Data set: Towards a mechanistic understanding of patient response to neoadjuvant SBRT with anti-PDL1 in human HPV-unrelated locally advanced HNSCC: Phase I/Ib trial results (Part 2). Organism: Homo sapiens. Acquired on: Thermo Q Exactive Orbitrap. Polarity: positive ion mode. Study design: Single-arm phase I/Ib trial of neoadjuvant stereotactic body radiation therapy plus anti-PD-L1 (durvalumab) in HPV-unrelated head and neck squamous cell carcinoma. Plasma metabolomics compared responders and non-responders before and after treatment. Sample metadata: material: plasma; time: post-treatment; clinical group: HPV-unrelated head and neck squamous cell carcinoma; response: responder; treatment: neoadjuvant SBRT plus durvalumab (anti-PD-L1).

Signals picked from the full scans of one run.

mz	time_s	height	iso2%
194.975	110	8.3e4	-
209.013	110	7.3e4	-
223.988	110	4.7e5	-
109.522	110	4.4e5	-
215.983	110	4.0e5	-
137.096	110	4.0e5	-
186.981	110	3.9e5	-
659.834	110	3.8e5	-
302.232	110	3.8e5	-
183.010	110	3.6e5	-
91.006	110	3.4e5	-
158.117	110	3.3e5	-
174.957	110	3.1e5	-
190.979	110	2.9e5	-
181.086	110	2.7e5	-
226.012	110	2.6e5	-
273.169	110	2.5e5	-
175.954	110	2.5e5	-
346.009	110	2.5e5	-
196.017	110	2.4e5	-
172.956	110	2.4e5	-
464.191	110	2.3e5	-
185.114	110	2.0e5	-
218.978	110	1.8e5	-
213.983	110	1.6e5	-
109.022	110	1.6e5	-
192.976	110	1.6e5	-
636.758	110	1.6e5	-
140.996	110	1.5e5	-
181.988	110	1.5e5	-
614.776	110	1.5e5	-
200.070	110	1.5e5	-
100.510	110	1.4e5	-
98.014	110	1.4e5	-
259.117	110	1.3e5	-
143.981	110	1.3e5	-
329.232	110	1.3e5	-
160.983	110	1.3e5	-
88.112	110	1.3e5	-
132.035	110	1.2e5	-
224.011	110	1.1e5	-
150.996	110	1.1e5	-
345.227	110	1.1e5	-
228.007	110	1.1e5	-
98.961	110	1.1e5	-
152.995	110	1.1e5	-
125.096	110	1.1e5	-
130.522	110	1.1e5	-
172.975	110	1.0e5	-
124.956	110	1.0e5	-
176.953	110	1.0e5	-
144.957	110	8.5e4	-
546.354	110	8.0e4	-
113.071	110	7.9e4	-
108.023	110	7.8e4	-
177.952	110	7.7e4	-
165.091	110	7.6e4	-
196.133	110	5.3e4	-
306.190	110	4.9e4	-
103.955	110	4.2e5	-
424.078	110	2.1e5	-
69.069	110	1.7e5	-
193.122	110	1.5e5	-
400.290	110	1.5e5	-
251.185	110	1.5e5	-
444.316	110	1.4e5	-
133.530	110	9.7e4	-
211.132	110	8.6e4	-
102.509	110	8.0e4	-
287.056	110	7.9e4	-
116.524	110	6.6e4	-
89.008	110	5.5e4	-
85.065	110	2.2e5	-
358.258	110	1.6e5	-
177.054	110	1.4e5	-
315.133	110	1.4e5	-
327.076	110	1.1e5	-
632.806	110	1.1e5	-
177.073	110	1.0e5	-
347.242	110	9.6e4	-
532.368	110	9.0e4	-
115.074	110	7.5e4	-
137.132	111	4.4e5	-
169.122	111	4.2e5	-
513.247	111	3.2e5	-
244.011	111	2.6e5	-
274.183	111	2.4e5	-
557.165	111	2.2e5	-
338.232	111	2.1e5	-
123.117	111	1.8e5	-
336.077	111	1.7e5	-
242.011	111	1.7e5	-
287.033	111	1.7e5	-
299.127	111	1.6e5	-
277.101	111	1.4e5	-
482.323	111	1.4e5	-
489.226	111	1.3e5	-
326.032	111	1.2e5	-
219.174	111	1.0e5	-
95.085	111	1.0e5	-
